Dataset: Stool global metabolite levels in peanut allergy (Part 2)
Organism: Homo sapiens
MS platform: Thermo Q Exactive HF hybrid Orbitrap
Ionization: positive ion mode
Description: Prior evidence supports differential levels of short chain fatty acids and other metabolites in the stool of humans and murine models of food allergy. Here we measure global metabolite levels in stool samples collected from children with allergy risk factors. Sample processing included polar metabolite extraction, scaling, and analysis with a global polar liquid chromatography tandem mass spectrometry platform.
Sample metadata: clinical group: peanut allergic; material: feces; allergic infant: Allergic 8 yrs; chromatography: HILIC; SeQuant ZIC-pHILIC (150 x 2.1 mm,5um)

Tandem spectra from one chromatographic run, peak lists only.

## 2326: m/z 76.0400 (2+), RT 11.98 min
76.0401 100
78.8761 5
86.2317 3
78.9424 3
58.0660 3
86.2383 3
78.9003 3
90.2899 3
70.6958 3
82.4860 3
78.8814 2
79.1600 2
78.9373 2
77.9445 2
82.4462 2
82.4206 2
79.0173 2
69.6311 2

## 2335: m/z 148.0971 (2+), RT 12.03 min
84.0451 100
130.0500 31
102.0554 30
56.0504 7
148.0971 7
85.0655 6

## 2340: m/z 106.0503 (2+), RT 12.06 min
60.0453 100
88.0400 15
106.0505 7
89.0487 4

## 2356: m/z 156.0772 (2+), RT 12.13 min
110.0717 100
156.0770 33
83.0610 15
93.0454 8
95.0609 8
82.0534 5

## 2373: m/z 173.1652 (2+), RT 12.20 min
156.1384 100
173.1650 51
72.0816 46
57.0708 11
85.0654 5
114.0918 3

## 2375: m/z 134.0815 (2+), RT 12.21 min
71.0499 100
74.0244 58
88.0399 44
134.0809 29
117.0554 13
116.0345 8
88.0762 7
99.0446 7

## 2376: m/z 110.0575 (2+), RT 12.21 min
63.0490 100
92.0470 17
110.0590 8
86.3605 3

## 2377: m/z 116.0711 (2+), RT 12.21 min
70.0659 100
116.0709 29

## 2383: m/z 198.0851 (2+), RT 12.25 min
198.0850 100
153.0634 26
138.0526 25
181.0584 22
155.0791 11
180.0753 2
78.7999 1
82.3413 1
96.2313 1
78.8048 1
86.1630 1
104.2095 1
78.8310 1
86.1273 1
137.0687 1
90.1803 1
58.9399 1
75.4818 1

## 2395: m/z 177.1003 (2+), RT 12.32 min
160.0802 100
71.0693 41
70.0659 27
114.0749 21
116.0905 8
113.0714 7
159.0760 6
117.0744 5
115.0589 4

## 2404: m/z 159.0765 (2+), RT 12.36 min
70.0659 100
113.0713 61
159.0765 30
114.0552 13
115.0869 8
116.0709 4
86.0606 3

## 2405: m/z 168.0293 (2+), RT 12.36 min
168.0293 100
140.0343 48
94.0293 26
66.0346 3
122.0240 3
56.0502 2

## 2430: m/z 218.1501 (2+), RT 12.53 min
84.0814 100
218.1501 68
129.1024 51
147.1129 48
130.0865 18
201.1239 12
200.1398 9
101.1079 6

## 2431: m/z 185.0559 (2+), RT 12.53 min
168.0293 100
140.0341 20
94.0291 13
122.0239 3

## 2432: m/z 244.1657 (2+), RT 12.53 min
84.0815 100
244.1658 58
129.1024 14
101.1078 13
147.1128 11
227.1397 10
70.0660 9
226.1553 9
116.0709 6
56.0503 6
209.1289 4

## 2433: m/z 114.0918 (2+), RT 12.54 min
114.0917 100
79.0551 9
96.0816 6
69.0707 5
68.0501 2
70.0661 2
78.7316 2
54.1267 2
78.6770 2
109.4446 2
72.2680 2
81.2594 2
107.8789 2
131.7413 2
77.9415 1
78.7263 1
85.9947 1
78.6502 1

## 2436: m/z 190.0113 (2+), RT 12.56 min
190.0107 100
172.0969 33
76.0729 15
149.0233 14
79.4643 13
100.0234 11
76.1065 11
86.7970 10
64.4164 10
76.0574 10
107.8777 9
72.9384 9
79.5557 9
72.9896 9
79.4140 9
183.3809 9
76.1150 9
70.1295 9

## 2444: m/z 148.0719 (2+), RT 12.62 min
148.0717 100
84.0451 58
60.0453 43
106.0503 32
85.0404 29
130.0501 19
102.0555 18
131.0453 15
102.0665 14
88.0399 10
103.0508 6
56.0504 6
105.0662 4
130.0607 4
82.3396 3
86.1121 2
75.4698 2
58.9309 2

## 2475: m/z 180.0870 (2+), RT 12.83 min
180.0873 100
162.0759 45
134.0813 39
56.9656 29
117.0546 28
98.0604 20
144.0656 16
99.0447 14
97.9919 14
70.0659 12
116.0710 7
68.0503 6
69.0343 6
80.0503 5
74.0247 5
86.0722 5
107.8790 5
82.2869 4

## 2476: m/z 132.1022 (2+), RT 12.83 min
86.0971 100
132.1023 12
69.0708 6
78.9554 5
86.2393 4
70.6917 4
78.9080 4
121.7769 4
154.4873 4
54.1239 4
58.9316 4
86.3587 4
90.2971 4
75.5301 3
99.5339 3
94.6488 3
82.6147 3
104.3423 3

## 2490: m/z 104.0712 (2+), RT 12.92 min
87.0447 100
86.0606 65
104.0711 42
58.0660 36
69.0343 14
82.1613 11
96.2185 11
85.9157 11
58.9323 11
85.9444 10
78.6914 10
107.8718 10
70.6935 10
78.6374 10
94.2867 9
98.9780 9
72.2151 9
121.4991 9

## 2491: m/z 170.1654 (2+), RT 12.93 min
170.1653 100
88.0875 7
71.0611 6
55.0552 3
121.7807 2
153.0740 2
78.1349 2
54.1253 1
78.1713 1
85.4703 1
78.1230 1
78.2612 1
96.2224 1
78.3661 1
143.2899 1
78.2962 1
78.1535 1
112.0383 1

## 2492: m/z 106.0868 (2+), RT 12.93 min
88.0763 100
106.0867 91
70.0659 81
60.0452 8
78.1324 5
121.7884 4
85.3953 4
81.7057 4
107.8776 3
85.4038 3
78.1837 3

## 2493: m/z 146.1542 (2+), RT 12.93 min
146.1540 100
60.0816 18
69.0706 11
87.0809 3
86.0364 1
78.7437 1
58.0660 1
78.7149 1
78.7196 1
87.0448 1
82.2952 1
72.2985 1
153.8161 1
96.2211 1
90.0832 1
75.4490 1
72.3194 1
75.4067 1

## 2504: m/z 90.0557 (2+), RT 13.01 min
72.0816 100
107.8710 13
75.8839 9
90.0556 9
75.9265 9
72.7574 9
72.7787 9
67.0725 9
75.9067 9
72.7527 9
73.0848 9
69.8534 8
75.9117 8
75.8890 8
72.6919 8
69.8203 8
79.2517 8
72.7931 8

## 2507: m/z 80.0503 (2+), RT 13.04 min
80.0502 100
53.0395 2

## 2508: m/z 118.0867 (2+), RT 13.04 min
72.0815 100
118.0867 36
55.0551 24
100.0763 14
101.0605 10
82.0658 4
56.0503 3
86.3649 3

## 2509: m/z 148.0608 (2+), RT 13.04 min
84.0450 100
130.0502 33
102.0555 23
77.9409 11
86.0607 9
148.0600 9
60.0453 9
89.2163 8
78.0318 7
77.9561 7
81.5047 7
56.0502 7
85.2471 7
64.4157 7
85.2765 7
74.6866 7
85.2058 7
132.0936 6

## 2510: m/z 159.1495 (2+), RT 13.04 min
142.1228 100
72.0815 45
159.1490 39
70.0660 11
113.0715 6
100.0764 5

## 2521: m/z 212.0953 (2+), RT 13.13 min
212.0952 100
58.0660 5
72.0815 4
123.0113 3
90.0920 3
88.0764 2
59.0499 1
168.0690 1
70.0660 1

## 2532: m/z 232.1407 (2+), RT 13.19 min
232.1407 100
70.0659 24
215.1140 10
158.0923 8
100.0510 7
173.0928 5
116.0708 5
172.1082 4
175.1196 4
60.0565 4
115.0869 3
71.0498 2
112.0873 2
198.0874 2
86.3684 1
197.1025 1
72.0815 1
154.8810 1

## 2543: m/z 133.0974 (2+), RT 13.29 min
116.0711 100
98.0605 48
71.0500 23
99.0447 20
133.0977 19
70.0661 17
55.0189 9
79.2878 7
79.2955 7
58.9379 6
121.7887 6
79.2297 6
86.7429 6
72.8023 6
96.2280 5
70.6986 5
86.6357 5
72.7662 5

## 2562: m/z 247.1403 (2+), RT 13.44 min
247.1401 100
70.0659 57
116.0709 18
132.0770 11
133.0972 9
158.0925 8
159.0765 8
229.1298 6
115.0869 6
202.1188 6
114.0664 4
115.0506 3
72.0816 2
87.0560 2
69.0456 2
90.0556 2
71.0501 2

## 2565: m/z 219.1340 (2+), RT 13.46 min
84.0814 100
130.0864 91
219.1337 53
173.1282 7
70.0657 6
56.0503 6

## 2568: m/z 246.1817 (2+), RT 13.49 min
246.1814 100
229.1547 16
84.0814 15
146.1652 8
58.0660 6
72.0817 5
112.1126 4
154.0858 4
100.0400 4
172.0968 3
189.1237 2
126.0911 1
155.0931 1
86.6231 1
101.0240 1
79.4231 1
99.9561 1
90.7925 1

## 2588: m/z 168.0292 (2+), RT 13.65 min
168.0293 100
140.0342 47
94.0293 23
66.0346 3
122.0240 3
56.0504 2

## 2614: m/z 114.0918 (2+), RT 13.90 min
114.0917 100
79.0551 8
69.0706 5
96.0811 5
79.3455 2
79.3508 2
68.0503 2
79.2526 1
79.3042 1
72.8490 1
82.9171 1
72.7933 1
72.8989 1
76.0502 1
77.9363 1
82.9116 1
72.8710 1
96.2178 1

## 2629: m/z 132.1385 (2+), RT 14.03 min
132.1384 100
60.0816 41
86.0970 29
55.0551 21
73.0656 17
79.4157 2
83.0244 2
79.4255 2
77.9403 2
138.5596 2
79.3658 2
82.9653 2
86.7831 2
79.4789 2
90.9306 2
121.1553 2
105.0106 2
79.3997 2

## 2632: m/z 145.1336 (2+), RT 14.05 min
128.1072 100
72.0816 50
145.1333 33
86.0609 10
57.0345 4
107.8757 4
121.9663 3

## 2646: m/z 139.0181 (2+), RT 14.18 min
56.9656 100
96.2198 42
72.7812 40
77.9399 39
79.2469 39
86.6137 36
75.9132 34
75.9082 33
79.2406 31
79.2988 31
58.9332 29
79.3725 29
83.0481 29
86.6073 27
94.9886 27
86.5530 27
82.8040 27
99.7748 26

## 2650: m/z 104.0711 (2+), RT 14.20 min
104.0713 100
86.0602 51
87.0446 45
58.0660 44
78.6650 17
68.0502 17
85.9511 17
82.2027 15
78.6223 15
82.1521 15
78.6897 14
86.0003 14
94.3878 14
94.3319 14
94.3249 13
107.8802 13
86.0080 12
58.9373 12

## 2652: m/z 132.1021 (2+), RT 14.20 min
86.0972 100
60.0817 78
55.0551 42
73.0657 35
69.0706 9
78.1145 8
78.1420 7
85.3534 7
85.3834 7
132.1020 7
78.1200 7
107.8790 6
93.6942 6
81.6543 6
81.6027 6
81.6245 6
89.3873 6
115.0949 6

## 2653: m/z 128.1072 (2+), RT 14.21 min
128.1072 100
86.0607 22
72.0815 15
82.0658 10
55.0551 9
74.0608 7
57.0344 6
85.3431 3
85.3713 3
78.1079 3
85.3168 2
74.8246 2
78.1138 2
81.5925 2
78.1692 2
81.6246 2
93.6641 2
77.9436 2

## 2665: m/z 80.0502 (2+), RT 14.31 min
80.0502 100
53.0394 2

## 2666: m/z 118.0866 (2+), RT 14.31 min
118.0865 100
72.0815 95
100.0763 15
82.0658 13
55.0552 11
56.0505 9
71.0500 5
101.0606 4
78.9593 4
78.9056 4
86.3022 3
78.8529 3
75.5327 3
64.4150 3
69.6147 3
78.8768 3
75.5653 3
75.5492 3

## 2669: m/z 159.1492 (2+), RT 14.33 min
86.0971 100
159.1492 98
142.1228 64
86.0606 7
69.0708 6
57.0345 5
103.1233 4
72.0814 4

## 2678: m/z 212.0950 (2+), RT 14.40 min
212.0952 100
58.0660 6
72.0816 4
90.0920 3
123.0113 3
195.1126 2
88.0761 1
168.0691 1
59.0500 1
70.0659 1

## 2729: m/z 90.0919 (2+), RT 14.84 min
72.0815 100
90.0920 40
72.8130 7
79.3293 6
75.9669 6
96.2259 6
69.9126 6
86.7053 5
86.3642 5
72.7930 5
72.8712 5
72.7649 5
75.9223 5
82.8883 4
70.6950 4
58.9360 4
72.8832 4
82.8947 4

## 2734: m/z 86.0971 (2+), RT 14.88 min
86.0971 100
69.0707 11
72.7692 3
79.3367 2
77.9436 2
79.2308 2
69.8308 2
75.8969 2
79.3850 2
75.9962 2
70.6959 2
69.9991 2
79.2355 2
79.2564 1
72.7735 1
72.8621 1
72.8918 1
79.2817 1

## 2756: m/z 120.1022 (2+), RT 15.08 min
85.0655 100
67.0549 46
120.1021 39
102.0920 35
56.0503 28
84.0815 24
74.0608 16
57.0709 15
78.6099 6
85.9682 5
78.6536 5
78.6791 5
121.7704 5
78.5960 5
82.0909 5
94.3525 5
75.3653 4
77.7524 4

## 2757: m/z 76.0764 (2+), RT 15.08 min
58.0660 100
76.0763 9

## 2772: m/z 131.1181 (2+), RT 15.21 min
114.0918 100
72.0816 61
131.1180 25
72.0453 10

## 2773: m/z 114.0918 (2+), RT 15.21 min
114.0917 100
79.0548 7
69.0707 5
96.0813 4
78.6472 2
86.3622 1
72.0814 1
97.0654 1
78.7246 1
75.4069 1
75.3529 1
78.6230 1
72.2481 1
72.2092 1
72.0450 1
75.3162 1
78.7462 1
72.2004 1

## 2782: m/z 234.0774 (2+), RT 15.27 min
234.0772 100
144.9929 67
112.0739 14
217.1077 5
78.6510 3
86.0066 3
78.6754 3
107.8672 3
82.2132 3
70.6898 3
78.6159 3
155.3426 3
78.6565 3
82.2235 3
109.3938 3
90.0381 3
85.9424 2
133.2112 2

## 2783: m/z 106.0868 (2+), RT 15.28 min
71.0499 100
70.0659 83
88.0764 56
106.0867 51
60.0453 23
107.8701 8
77.9354 7
54.1219 5
75.4855 5
67.0453 5
86.3541 5
96.2194 5
64.3067 4
56.6721 4
57.8139 4
52.1004 4
60.9453 4

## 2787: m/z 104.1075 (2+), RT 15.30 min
104.1075 100
60.0816 20
58.0660 4
86.0605 3
75.9922 1
79.3342 1
64.4142 1
75.9032 1
69.8083 1
72.7820 1
79.2618 1
67.1421 1
72.7545 1
77.9410 1
72.7180 1

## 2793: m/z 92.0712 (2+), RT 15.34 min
74.0608 100
92.0712 88
56.0503 57
69.8485 7
72.7935 7
77.9406 7
69.8528 7
69.8728 7
69.7446 7
75.9349 7
72.6786 7
75.9194 7
67.0259 6
72.8146 6
50.5548 6
72.6588 6
75.8707 6
72.7605 6

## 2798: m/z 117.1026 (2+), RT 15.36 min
100.0762 100
72.0453 7
58.0663 3

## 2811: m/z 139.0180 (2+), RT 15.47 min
56.9657 100
86.7550 29
79.4067 25
76.1743 25
79.4114 24
155.2179 23
73.0645 23
76.2125 22
79.3568 22
86.9085 21
72.9309 21
76.1480 21
72.9794 20
76.0364 20
76.0656 20
72.9036 19
73.0756 19
70.0320 19

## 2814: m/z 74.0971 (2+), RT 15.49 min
74.0972 100
56.0504 2
79.3195 1
77.9409 1
76.0000 1
64.5284 1
90.7735 1
79.4645 1
82.8825 1
86.3617 1
79.3125 1
70.6939 1
64.4121 1
79.2622 1
69.9718 1
67.1150 1
75.9824 1
69.8288 1

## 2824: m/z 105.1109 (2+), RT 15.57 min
105.1109 100
61.0850 12
60.0817 8
59.0693 1
78.2950 1
77.9325 1
58.0658 1
107.8652 1
70.6884 1
86.3562 1
69.0143 1
121.2255 1
85.5331 1
52.9433 1

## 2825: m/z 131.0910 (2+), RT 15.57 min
114.0918 100
72.0816 62
72.0452 10
60.0453 3

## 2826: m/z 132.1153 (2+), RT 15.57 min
115.0952 100
73.0849 35
72.0816 20
114.0919 7
72.0452 6
73.0485 4
86.0971 4

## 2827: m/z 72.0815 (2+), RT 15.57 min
72.0816 100
55.0551 2
69.4847 1
69.4109 1
64.1376 1
75.5236 1
75.4909 1
69.3658 1
86.3609 1
69.4236 1
75.5033 1
69.4554 1
75.4978 1
78.8079 1
86.1339 1
69.4616 1
69.4802 1
66.7011 1

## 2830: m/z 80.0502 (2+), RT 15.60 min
80.0503 100
53.0395 2

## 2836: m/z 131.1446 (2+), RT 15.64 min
114.0917 100
72.0816 53
72.0452 9

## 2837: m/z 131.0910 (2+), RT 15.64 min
114.0918 100
72.0816 56
72.0452 10
60.0452 3

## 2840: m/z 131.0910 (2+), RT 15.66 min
114.0917 100
72.0816 59
72.0452 12
60.0453 3

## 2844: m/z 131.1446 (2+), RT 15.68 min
114.0917 100
72.0816 75
72.0452 10
60.0454 4
55.0551 3

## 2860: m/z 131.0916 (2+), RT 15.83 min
114.0917 100
72.0816 61
72.0452 10
60.0453 3

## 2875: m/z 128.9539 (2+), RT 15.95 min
128.9536 100
62.9826 21
72.6735 4
75.8230 4
58.9319 3
79.1295 3
79.1505 3
72.6968 3
82.6793 3
79.0688 3
86.5102 3
107.8701 3
79.1243 3
75.7985 3
86.4801 3
69.7472 3
77.9367 3
79.2482 3

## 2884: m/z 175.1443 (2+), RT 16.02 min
84.0815 100
175.1442 90
130.0865 72
130.1226 12
67.0549 5
56.0504 4
158.1173 3
72.0815 3
85.0652 3

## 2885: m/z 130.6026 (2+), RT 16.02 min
114.0918 100
72.0816 58
84.0815 24
72.0452 10
60.0817 7
60.0456 3

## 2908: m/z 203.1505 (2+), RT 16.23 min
203.1504 100
70.0659 50
172.1081 28
116.0708 23
71.0611 19
133.0972 18
88.0874 12
158.1290 9
129.1387 9
115.0867 8
112.1122 4
84.0816 3
